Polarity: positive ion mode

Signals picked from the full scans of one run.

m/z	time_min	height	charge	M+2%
602.557	17.28	3.7e1	-	-
616.567	17.28	3.7e1	-	-
593.583	17.29	2.9e1	-	-
619.598	17.29	2.8e1	-	-
737.545	17.30	3.8e1	-	-
532.481	17.30	1.8e1	-	-
517.436	17.30	1.4e1	-	-
385.298	17.31	3.8e1	-	-
607.586	17.31	3.0e1	-	-
621.606	17.31	2.7e1	-	-
845.632	17.31	2.3e1	-	-
664.678	17.31	2.2e1	-	-
555.566	17.31	2.2e1	-	-
573.490	17.31	1.7e1	-	-
445.310	17.32	3.0e1	-	-
273.170	17.32	2.7e1	-	-
512.523	17.32	2.4e1	-	-
553.541	17.32	2.3e1	-	-
633.605	17.32	2.2e1	-	-
341.260	17.32	2.0e1	-	-
170.094	17.32	1.2e1	-	-
704.512	17.32	1.1e1	-	-
721.505	17.33	4.7e1	-	-
441.302	17.33	4.5e1	-	-
574.531	17.33	2.7e1	-	-
623.627	17.33	2.4e1	-	-
1356.948	17.33	2.4e1	-	-
975.649	17.33	1.6e1	-	-
580.573	17.34	4.6e1	-	-
644.611	17.34	4.2e1	-	-
688.458	17.34	3.0e1	-	-
526.412	17.34	2.2e1	-	-
551.541	17.34	2.1e1	-	-
571.475	17.34	1.7e1	-	-
575.528	17.34	1.6e1	-	-
660.634	17.34	4.1e1	-	-
676.663	17.34	2.8e1	-	-
577.540	17.34	2.4e1	-	-
702.681	17.34	1.9e1	-	-
700.633	17.34	1.7e1	-	-
359.236	17.34	1.3e1	-	-
500.512	17.34	1.2e1	-	-
136.022	17.34	1.1e1	-	-
596.599	17.35	4.6e1	-	-
582.606	17.35	3.8e1	-	-
549.510	17.35	1.7e1	-	-
498.391	17.35	1.5e1	-	-
609.606	17.36	4.0e1	-	-
662.647	17.36	3.6e1	-	-
602.572	17.36	2.8e1	-	-
537.506	17.36	2.4e1	-	-
605.448	17.36	1.2e1	-	-
610.621	17.37	4.8e1	-	-
565.545	17.37	2.8e1	-	-
581.587	17.37	2.5e1	-	-
556.576	17.37	2.0e1	-	-
536.517	17.38	3.9e1	-	-
339.343	17.38	3.7e1	-	-
672.639	17.38	2.5e1	-	-
656.613	17.38	2.5e1	-	-
510.493	17.39	4.0e1	-	-
217.106	17.39	3.6e1	-	-
399.315	17.39	3.4e1	-	-
443.330	17.39	3.1e1	-	-
632.608	17.39	4.2e1	-	-
102.129	17.39	3.6e1	-	-
678.681	17.39	2.7e1	-	-
506.449	17.39	2.3e1	-	-
599.522	17.39	1.2e1	-	-
614.542	17.40	3.7e1	-	-
112.088	17.40	2.5e1	-	-
569.580	17.40	2.2e1	-	-
535.490	17.40	1.9e1	-	-
539.534	17.40	1.6e1	-	-
124.088	17.40	1.3e1	-	-
646.620	17.41	4.7e1	-	-
621.431	17.41	3.6e1	-	-
445.322	17.41	3.5e1	-	-
273.166	17.41	2.7e1	-	-
553.545	17.41	2.6e1	-	-
514.529	17.41	1.9e1	-	-
733.556	17.41	1.8e1	-	-
548.509	17.42	4.5e1	-	-
265.968	17.42	3.5e1	-	-
674.651	17.42	2.9e1	-	-
534.495	17.42	2.7e1	-	-
406.325	17.42	2.6e1	-	-
652.670	17.42	2.6e1	-	-
595.581	17.43	2.9e1	-	-
688.669	17.43	2.5e1	-	-
663.646	17.43	2.0e1	-	-
419.324	17.43	1.9e1	-	-
587.509	17.43	1.8e1	-	-
718.710	17.43	1.3e1	-	-
659.643	17.43	1.2e1	-	-
313.236	17.44	3.9e1	-	-
217.103	17.44	3.5e1	-	-
385.291	17.44	3.4e1	-	-
605.581	17.44	2.4e1	-	-
589.542	17.44	2.3e1	-	-
645.600	17.44	1.8e1	-	-
773.222	17.44	1.4e1	-	-
590.567	17.45	4.7e1	-	-
636.633	17.45	4.5e1	-	-
686.650	17.45	2.3e1	-	-
821.559	17.45	1.9e1	-	-
341.267	17.45	1.8e1	-	-
560.527	17.46	3.1e1	-	-
526.532	17.46	3.0e1	-	-
601.538	17.46	1.7e1	-	-
550.533	17.47	4.7e1	-	-
624.631	17.47	4.3e1	-	-
401.285	17.47	3.9e1	-	-
537.522	17.47	2.9e1	-	-
547.479	17.47	2.1e1	-	-
355.276	17.47	2.1e1	-	-
598.597	17.47	1.7e1	-	-
358.260	17.47	1.5e1	-	-
554.548	17.48	3.4e1	-	-
685.201	17.48	3.3e1	-	-
688.659	17.48	2.6e1	-	-
605.573	17.48	2.4e1	-	-
642.599	17.48	2.3e1	-	-
653.662	17.48	2.2e1	-	-
772.236	17.48	1.8e1	-	-
501.384	17.48	1.5e1	-	-
380.333	17.48	1.4e1	-	-
602.551	17.49	3.9e1	-	-
773.465	17.49	3.4e1	-	-
575.524	17.49	2.8e1	-	-
775.512	17.49	2.8e1	-	-
512.513	17.49	2.4e1	-	-
261.127	17.49	1.7e1	-	-
500.510	17.49	1.4e1	-	-
647.488	17.49	1.1e1	-	-
732.458	17.50	4.0e1	-	-
445.314	17.50	3.4e1	-	-
623.622	17.50	3.0e1	-	-
833.454	17.50	2.7e1	-	-
539.534	17.50	2.3e1	-	-
663.449	17.50	4.8e1	-	-
636.640	17.50	4.2e1	-	-
684.198	17.50	3.6e1	-	-
551.535	17.50	2.8e1	-	-
591.555	17.50	2.7e1	-	-
689.510	17.50	1.6e1	-	-
366.311	17.50	1.6e1	-	-
507.465	17.50	1.2e1	-	-
604.582	17.51	4.7e1	-	-
595.596	17.51	3.1e1	-	-
635.628	17.51	2.8e1	-	-
371.278	17.51	2.5e1	-	-
747.538	17.51	1.9e1	-	-
459.337	17.51	1.8e1	-	-
759.218	17.51	1.2e1	-	-
524.510	17.52	3.9e1	-	-
593.587	17.52	3.7e1	-	-
588.543	17.52	3.6e1	-	-
692.704	17.52	2.4e1	-	-
520.468	17.52	2.4e1	-	-
549.519	17.52	1.8e1	-	-
704.712	17.52	1.7e1	-	-
684.651	17.52	1.7e1	-	-
680.700	17.52	1.5e1	-	-
545.476	17.52	1.4e1	-	-
637.652	17.53	2.5e1	-	-
662.463	17.53	2.1e1	-	-
670.620	17.53	2.1e1	-	-
327.241	17.53	1.6e1	-	-
173.080	17.53	1.0e1	-	-
564.549	17.54	4.7e1	-	-
634.630	17.54	4.7e1	-	-
616.571	17.54	3.5e1	-	-
406.326	17.54	2.8e1	-	-
581.575	17.54	2.6e1	-	-
567.575	17.54	2.6e1	-	-
508.470	17.54	2.4e1	-	-
410.356	17.54	1.5e1	-	-
149.929	17.54	1.0e1	-	-
413.270	17.55	3.6e1	-	-
602.566	17.55	3.1e1	-	-
699.229	17.55	2.8e1	-	-
698.647	17.55	2.6e1	-	-
577.551	17.55	2.2e1	-	-
357.263	17.56	4.6e1	-	-
590.557	17.56	4.1e1	-	-
672.633	17.56	3.2e1	-	-
649.639	17.56	2.4e1	-	-
531.441	17.56	2.1e1	-	-
250.177	17.56	1.3e1	-	-
147.933	17.56	1.0e1	-	-
568.572	17.57	4.8e1	-	-
313.239	17.57	3.5e1	-	-
554.568	17.57	3.2e1	-	-
339.343	17.57	1.5e1	-	-
112.092	17.58	2.7e1	-	-
563.520	17.58	2.4e1	-	-
385.290	17.59	4.1e1	-	-
217.106	17.59	3.2e1	-	-
273.165	17.59	3.2e1	-	-
607.596	17.59	3.0e1	-	-
232.023	17.59	2.7e1	-	-
721.496	17.59	1.9e1	-	-
494.476	17.59	1.4e1	-	-
524.522	17.60	4.1e1	-	-
633.609	17.60	2.3e1	-	-
425.353	17.60	1.7e1	-	-
158.968	17.61	4.4e1	-	-
705.529	17.61	2.3e1	-	-
666.689	17.61	2.0e1	-	-
630.590	17.61	3.9e1	-	-
644.610	17.61	2.8e1	-	-
553.554	17.61	2.6e1	-	-
692.694	17.61	2.4e1	-	-
668.600	17.61	1.2e1	-	-
245.135	17.61	8.1e0	-	-
145.985	17.62	4.1e1	-	-
685.441	17.62	4.1e1	-	-
554.557	17.62	3.6e1	-	-
549.512	17.62	2.0e1	-	-
484.476	17.62	1.0e1	-	-
562.529	17.63	4.8e1	-	-
718.691	17.63	1.8e1	-	-
673.626	17.63	1.7e1	-	-
570.473	17.63	1.5e1	-	-
402.295	17.63	1.2e1	-	-
430.916	17.64	4.5e1	-	-
664.667	17.64	4.0e1	-	-
429.323	17.64	2.7e1	-	-
751.526	17.64	2.3e1	-	-
380.332	17.64	1.8e1	-	-
675.497	17.64	1.4e1	-	-
690.672	17.65	3.2e1	-	-
635.620	17.65	2.9e1	-	-
473.351	17.65	2.3e1	-	-
304.976	17.65	2.0e1	-	-
745.565	17.65	1.7e1	-	-
215.116	17.65	9.1e0	-	-
550.521	17.66	4.3e1	-	-
763.513	17.66	2.7e1	-	-
469.924	17.66	2.7e1	-	-
520.486	17.66	2.3e1	-	-
781.187	17.66	1.6e1	-	-
524.510	17.66	3.8e1	-	-
658.616	17.66	3.2e1	-	-
467.098	17.66	2.7e1	-	-
577.558	17.66	2.2e1	-	-
102.092	17.66	1.2e1	-	-
371.278	17.67	2.2e1	-	-
625.620	17.67	1.8e1	-	-
704.551	17.67	1.4e1	-	-
659.621	17.68	2.3e1	-	-
515.417	17.68	1.5e1	-	-
680.450	17.68	1.0e1	-	-
401.293	17.69	3.2e1	-	-
635.628	17.69	3.2e1	-	-
510.499	17.69	3.0e1	-	-
607.594	17.69	2.9e1	-	-
520.477	17.69	2.6e1	-	-
551.523	17.69	2.2e1	-	-
454.378	17.69	1.9e1	-	-
494.467	17.69	1.7e1	-	-
124.086	17.69	1.2e1	-	-
590.554	17.70	4.6e1	-	-
607.581	17.70	3.7e1	-	-
528.420	17.70	3.0e1	-	-
147.987	17.70	1.6e1	-	-
536.505	17.71	4.5e1	-	-
522.500	17.71	3.8e1	-	-
548.508	17.71	3.2e1	-	-
537.520	17.71	3.0e1	-	-
614.568	17.71	1.7e1	-	-
675.654	17.71	1.6e1	-	-
602.554	17.72	4.5e1	-	-
560.514	17.72	3.3e1	-	-
546.495	17.72	2.8e1	-	-
385.294	17.72	2.8e1	-	-
543.451	17.72	1.8e1	-	-
665.678	17.72	1.8e1	-	-
215.127	17.72	1.4e1	-	-
568.576	17.72	4.8e1	-	-
582.589	17.72	4.4e1	-	-
217.103	17.72	3.3e1	-	-
542.548	17.72	1.6e1	-	-
576.546	17.73	4.8e1	-	-
624.645	17.73	3.9e1	-	-
526.527	17.73	3.6e1	-	-
666.688	17.73	2.5e1	-	-
410.344	17.73	2.0e1	-	-
528.545	17.73	1.6e1	-	-
701.418	17.73	1.6e1	-	-
646.624	17.74	4.4e1	-	-
406.331	17.74	3.7e1	-	-
558.504	17.74	2.9e1	-	-
733.530	17.74	2.6e1	-	-
572.507	17.74	2.5e1	-	-
445.311	17.74	2.4e1	-	-
708.498	17.74	2.2e1	-	-
561.508	17.74	2.0e1	-	-
570.607	17.74	1.8e1	-	-
541.553	17.74	1.8e1	-	-
530.852	17.74	8.1e0	-	-
688.679	17.75	3.5e1	-	-
399.315	17.75	2.4e1	-	-
763.502	17.75	2.3e1	-	-
498.485	17.75	2.1e1	-	-
136.022	17.75	1.5e1	-	-
617.453	17.75	1.5e1	-	-
691.700	17.75	1.4e1	-	-
554.567	17.77	4.7e1	-	-
540.534	17.77	4.3e1	-	-
719.539	17.77	3.6e1	-	-
642.579	17.77	2.5e1	-	-
564.546	17.77	4.8e1	-	-
413.270	17.77	3.7e1	-	-
574.521	17.77	3.6e1	-	-
623.631	17.77	3.2e1	-	-
663.460	17.77	3.1e1	-	-
506.468	17.77	2.6e1	-	-
485.374	17.77	1.2e1	-	-
570.481	17.78	1.7e1	-	-
596.608	17.79	4.8e1	-	-
145.986	17.79	3.6e1	-	-
621.657	17.81	4.0e1	-	-
659.629	17.81	2.6e1	-	-
664.671	17.82	4.4e1	-	-
178.993	17.82	3.7e1	-	-
139.929	17.83	4.2e1	-	-
163.991	17.83	3.6e1	-	-
360.814	17.83	3.4e1	-	-
411.785	17.83	2.9e1	-	-
391.796	17.83	4.3e1	-	-
171.993	17.84	4.2e1	-	-
147.967	17.85	4.3e1	-	-
130.011	17.85	2.7e1	-	-
508.690	17.85	2.2e1	-	-
124.959	17.86	2.5e1	-	-
153.009	17.86	1.6e1	-	-
425.762	17.87	4.3e1	-	-
353.839	17.88	3.9e1	-	-
396.741	17.88	3.7e1	-	-
458.741	17.88	3.1e1	-	-
370.839	17.88	3.7e1	-	-
143.921	17.88	1.1e1	-	-
133.930	17.89	4.7e1	-	-
160.958	17.90	3.0e1	-	-
178.990	17.91	1.3e1	-	-
419.787	17.91	1.3e1	-	-
271.890	17.92	2.4e1	-	-
125.962	17.92	2.3e1	-	-
127.965	17.92	2.0e1	-	-
277.871	17.92	1.6e1	-	-
109.019	17.92	1.6e1	-	-
465.788	17.92	1.1e1	-	-
300.899	17.93	4.5e1	-	-
184.984	17.93	4.0e1	-	-
108.965	17.93	1.6e1	-	-
204.970	17.93	1.3e1	-	-
137.991	17.94	2.9e1	-	-
174.955	17.94	2.0e1	-	-
110.521	17.94	3.3e1	-	-
512.811	17.94	2.9e1	1	-
163.987	17.94	2.3e1	-	-
151.955	17.94	1.7e1	-	-
136.464	17.94	9.1e0	-	-
201.861	17.94	8.1e0	-	-
279.856	17.94	7.1e0	-	-
149.955	17.95	4.8e1	-	-
525.700	17.95	1.5e1	-	-
155.977	17.96	2.8e1	-	-
130.007	17.96	1.8e1	-	-
425.786	17.96	1.8e1	-	-
305.899	17.96	1.7e1	-	-
148.964	17.96	1.4e1	-	-
105.955	17.96	9.1e0	-	-
299.907	17.97	4.8e1	-	-
117.938	17.97	3.8e1	-	-
260.877	17.97	3.3e1	-	-
434.719	17.97	1.7e1	-	-
404.798	17.97	1.4e1	-	-
238.372	17.97	1.2e1	-	-
206.437	17.97	1.1e1	-	-
179.985	17.97	5.1e0	-	-
512.820	17.98	3.5e1	-	-
143.959	17.98	3.4e1	-	-
115.970	17.98	3.2e1	-	-
262.856	17.98	2.7e1	-	-
122.970	17.98	1.2e1	-	-
288.887	17.99	1.9e1	-	-
125.468	17.99	1.4e1	-	-
726.564	17.99	6.1e0	-	-
134.479	18.00	7.1e0	-	-
149.954	18.01	3.6e1	-	-
244.865	18.01	1.7e1	-	-
124.957	18.01	1.2e1	-	-
260.872	18.02	3.4e1	-	-
153.002	18.02	1.5e1	-	-
185.918	18.03	1.2e1	-	-
133.926	18.03	1.1e1	-	-
108.957	18.03	8.9e0	-	-
